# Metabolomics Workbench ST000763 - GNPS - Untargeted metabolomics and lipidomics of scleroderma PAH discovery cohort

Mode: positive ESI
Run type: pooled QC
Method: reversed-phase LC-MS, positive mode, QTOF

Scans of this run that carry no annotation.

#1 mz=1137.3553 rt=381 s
184.0715 9
758.5740 100
759.5497 6
759.5811 9
1137.3617 5

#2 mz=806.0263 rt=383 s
124.9992 3
184.0741 90
185.0781 10
601.5167 11
622.4813 16
623.5029 48
746.4885 14
747.4944 61
747.5288 6
747.5547 12
758.5686 6
780.5491 6
784.5789 88
785.5565 8
785.5934 100
786.6041 64
803.9877 6
804.5181 8

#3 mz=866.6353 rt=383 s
184.0726 14
808.5859 100
866.6431 20

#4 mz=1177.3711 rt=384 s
184.0733 15
758.5667 5
780.5433 4
784.5880 100
785.5850 87
786.5934 26
790.5668 5
806.5543 7
806.5891 3
808.5893 4
1177.3862 9

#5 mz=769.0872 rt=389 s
124.9995 5
184.0736 100
185.0765 24
186.0788 9
528.3363 4
579.5372 6
623.4981 4
626.5216 3
627.5300 12
694.5112 5
731.6069 15
753.5882 24
769.0781 9

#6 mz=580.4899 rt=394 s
261.2220 5
263.2346 3
283.2228 9
285.2445 23
335.2615 25
337.2657 5
337.2804 8
471.4087 4
545.4604 100
563.4438 11
563.4695 16
563.4938 5

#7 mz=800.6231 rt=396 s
184.0729 24
742.5709 100
768.5832 4

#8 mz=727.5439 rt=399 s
129.0563 1
184.1183 1
204.1781 1
268.2939 1
361.2668 5
362.2741 12
363.2825 12
364.2634 4
364.2901 8
365.2416 1
365.2643 6
366.2533 1
366.2701 5
367.2677 3
584.5079 1
586.5217 15
586.5488 2
727.5452 100

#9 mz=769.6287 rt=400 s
184.0738 100
185.0767 16
628.5388 7
760.5859 45
761.5897 45

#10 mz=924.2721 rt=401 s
221.0814 2
223.0655 3
267.0001 6
281.0513 10
297.0810 4
341.0198 12
355.0710 33
371.1037 27
429.0898 26
445.1189 16
503.1092 5
519.1281 4
519.1451 5
577.1039 3
593.1446 2
873.1703 2
889.2361 15
924.2700 100

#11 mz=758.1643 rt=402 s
184.0737 100
185.0766 3

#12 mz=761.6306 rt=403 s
86.0986 4
125.0006 9
184.0737 100
185.0763 42
497.3446 3
759.1602 12

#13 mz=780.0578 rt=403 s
184.0739 13
478.2605 1
478.3311 9
479.3459 2
504.3465 11
505.3633 3
577.5130 2
578.5190 3
596.5536 2
638.4343 2
638.9484 2
651.4399 3
651.9356 6
666.2972 1
739.4596 2
760.5812 2
778.0817 2
780.0632 100

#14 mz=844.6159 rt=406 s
184.0740 23
761.5886 12
786.6034 100
844.6252 88

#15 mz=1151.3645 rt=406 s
184.0731 9
664.6192 6
734.5338 8
760.5840 91
761.5789 18
762.6016 6
768.5894 7
780.5861 3
782.5668 100
786.6021 7
1151.3491 68

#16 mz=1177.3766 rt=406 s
184.0714 8
760.5884 36
761.5925 17
782.5750 27
783.5567 9
783.5709 14
784.5732 8
786.5922 28
787.6025 7
808.5836 29
810.5961 8
811.6000 11
832.5686 15
833.5847 9
833.6233 5
834.5878 6
834.6117 11
1177.3704 100

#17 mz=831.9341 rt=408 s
125.0028 10
184.0747 100
185.0739 23
507.3803 8
648.5619 41
648.5923 15
649.5142 58
772.5391 6
772.5760 50
773.4783 16
773.5062 44
773.5297 16
773.5608 19
786.6053 63
810.5893 92
811.5806 17
811.6241 36
812.5997 13

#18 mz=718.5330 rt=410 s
184.0732 78
478.3372 4
577.5196 100

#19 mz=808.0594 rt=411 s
184.0733 61
603.5351 6
625.4948 6
625.5198 25
749.5068 27
786.5574 4
786.6017 78
787.6069 100
788.6092 49

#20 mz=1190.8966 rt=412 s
184.0728 11
625.5173 5
749.5106 6
750.5154 4
786.6005 81
787.6033 37
808.5837 100
809.5875 50
810.5978 7
1190.8900 70

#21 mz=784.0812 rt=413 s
184.0741 100
185.0762 6

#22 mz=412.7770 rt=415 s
125.0008 4
319.1956 100
412.7792 42

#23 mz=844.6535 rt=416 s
184.0740 13
786.6015 100
844.6487 25

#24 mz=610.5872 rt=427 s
59.0618 14
311.2581 5
312.2653 7
313.2553 5
337.2737 5
338.2757 5
339.2885 5
369.3520 6
534.5271 4
575.4980 100
593.5275 6
610.5882 81

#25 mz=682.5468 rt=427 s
171.1209 3
175.1506 3
201.1638 7
203.1783 10
227.1836 3
287.2391 14
293.2241 7
311.2249 5
337.2734 39
361.2729 23
361.3012 4
465.3593 4
647.5089 82
665.4846 5
665.5052 19
665.5325 21
682.5414 100

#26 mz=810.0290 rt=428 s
146.9807 8
184.0744 100
185.0619 4
185.0776 10
626.5215 15
626.5909 10
750.5081 18
750.5355 22
750.5691 43
781.6165 5
784.5709 11
784.6003 28
785.6259 8
786.6557 11
806.5494 11
807.6356 21
807.6602 8

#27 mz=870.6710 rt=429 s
184.0737 11
812.6177 100
870.6639 28

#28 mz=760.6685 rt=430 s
124.9999 3
184.0735 100
185.0765 24
742.6324 7
758.2109 3

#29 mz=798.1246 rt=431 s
124.9998 4
184.0730 100
185.0753 13

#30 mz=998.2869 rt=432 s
147.0712 1
221.0844 2
223.0578 1
267.0001 2
281.0529 8
297.0798 1
341.0170 7
355.0693 24
371.1030 25
415.0360 3
429.0909 16
445.1206 14
503.1086 7
519.1462 2
741.2137 2
963.2482 14
963.2916 1
998.2911 100

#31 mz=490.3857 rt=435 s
55.0578 5
100.1082 14
100.1157 64
238.1562 5
490.3877 100

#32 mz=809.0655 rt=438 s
146.9850 8
184.0751 36
580.5598 4
606.5579 11
624.5742 16
625.5026 5
625.5407 4
625.5728 78
748.5461 18
749.5577 100
749.6115 10
750.5527 6
784.5901 7
785.6401 4
788.6328 15
789.6137 26
789.6478 6

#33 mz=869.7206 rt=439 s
184.0744 16
811.6019 15
811.6672 100
869.7135 10

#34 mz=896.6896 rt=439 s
184.0748 11
838.6297 100

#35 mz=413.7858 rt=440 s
321.2098 100
323.2276 13
349.2483 4
413.7831 29

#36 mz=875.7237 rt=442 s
184.0731 16
788.6133 100
817.6458 3

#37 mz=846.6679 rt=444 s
184.0734 15
788.6174 100

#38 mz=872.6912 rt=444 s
184.0735 15
814.6310 100

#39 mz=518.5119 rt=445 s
89.0618 3
133.0870 4
151.0975 27
313.2674 3
319.2828 2
434.2724 4
435.2244 6
518.5101 100

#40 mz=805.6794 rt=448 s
184.0735 18
185.0759 1
388.2924 1
622.4817 1
622.6125 1
664.5760 1
737.5521 1
746.4770 1
746.5985 3
747.6046 2
773.6508 1
774.6508 1
789.6303 1
795.6473 1
796.6439 2
799.6733 1
800.6620 1
805.6725 100

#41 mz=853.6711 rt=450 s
162.9625 1
184.0731 4
670.6115 13
736.5446 3
768.5756 1
790.6598 1
792.5203 1
793.5143 7
794.5287 5
794.6028 15
795.6210 11
822.6332 1
823.6326 2
836.5871 2
853.6682 100

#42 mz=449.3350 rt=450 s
59.0638 52
162.9483 19
366.1794 6
410.3167 3
419.3090 64
449.3373 100

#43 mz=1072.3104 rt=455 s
221.0823 1
223.0643 1
266.9980 2
281.0524 5
297.0844 1
341.0191 5
355.0705 19
371.1022 18
415.0383 1
429.0908 14
445.1205 14
503.1104 7
519.1382 3
577.1268 1
799.1795 1
1021.2324 1
1037.2697 15
1072.3088 100

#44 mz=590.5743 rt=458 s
89.0622 3
133.0855 7
195.1205 27
236.2371 2
308.2947 3
377.3313 5
391.3514 7
446.3601 2
590.5736 100

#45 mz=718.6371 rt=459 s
55.0557 4
83.0911 3
100.1133 100
184.0716 75
185.0807 17
319.1822 4
319.1976 20
320.1927 6
320.2130 6
321.2060 22
322.2107 6
577.5165 6
658.4824 23
658.5023 3

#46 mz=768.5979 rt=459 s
184.0729 11
341.3065 1
435.3245 1
579.5229 1
627.5308 12
627.5934 1
709.5114 3
709.5349 1
768.5880 100

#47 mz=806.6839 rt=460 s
184.0747 82
385.2722 8
386.2805 23
387.2780 12
389.3114 15
415.3285 9
420.3219 10
421.3314 9
604.5793 9
604.6052 11
623.4990 15
665.5738 10
665.5889 16
747.4965 15
748.5710 8
748.6226 100
766.5482 8
777.1003 24

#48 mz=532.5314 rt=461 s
89.0067 7
89.0581 7
115.0247 6
143.0159 25
151.0978 42
161.0259 5
329.2130 39
333.2961 5
515.3555 15
515.4116 81
532.5314 100

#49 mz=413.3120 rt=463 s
118.9261 1
162.9465 18
222.0226 8
301.1424 7
364.1774 7
404.3144 31
413.3124 100

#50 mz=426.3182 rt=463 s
57.0776 1
86.0991 1
100.1132 1
104.1114 1
118.9213 5
125.0024 1
136.9335 2
162.9462 14
166.0631 1
184.0714 1
184.0821 1
222.0220 5
264.2693 12
396.7761 1
402.3090 2
404.3295 1
417.3150 15
426.3210 100

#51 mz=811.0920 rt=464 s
184.0729 19
626.5907 10
627.5880 54
750.5682 8
751.5831 100

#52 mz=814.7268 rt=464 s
125.0003 4
184.0733 100
185.0765 28
796.6793 12
812.0820 6

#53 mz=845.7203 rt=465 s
184.0735 19
787.6696 100
845.7183 18

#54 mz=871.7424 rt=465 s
184.0728 18
812.5688 4
813.6859 100
871.7363 12

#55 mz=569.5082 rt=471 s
313.2773 21
551.5075 100

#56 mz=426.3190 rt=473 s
55.0586 1
100.1115 2
100.1208 1
136.9312 2
162.9475 8
184.0712 1
222.0205 6
262.2496 11
264.2643 2
417.3127 25
426.3211 100

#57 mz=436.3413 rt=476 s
84.0789 4
149.0278 61
261.1611 16
377.2187 9
391.2826 71
436.3358 100

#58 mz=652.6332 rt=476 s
59.0630 10
337.2731 13
337.2896 8
353.2682 18
355.2844 62
379.2815 23
381.3017 9
435.3504 24
463.3822 22
465.3979 8
491.3983 7
491.4097 7
519.4415 13
547.4765 12
575.5016 11
617.5558 25
634.6051 20
652.6321 100

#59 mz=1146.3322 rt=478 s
221.0842 1
266.9979 1
281.0525 4
295.1037 1
341.0187 4
355.0696 16
371.1018 14
415.0414 1
429.0891 13
445.1201 11
503.1083 4
519.1363 2
577.1319 1
651.1462 1
889.2205 1
1095.2540 1
1111.2894 14
1146.3273 100

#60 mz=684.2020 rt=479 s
147.0649 2
207.0319 3
221.0842 5
266.9985 3
281.0492 4
295.1043 1
324.9880 1
341.0189 21
355.0713 13
400.9862 3
415.0411 1
429.0879 29
684.2028 100
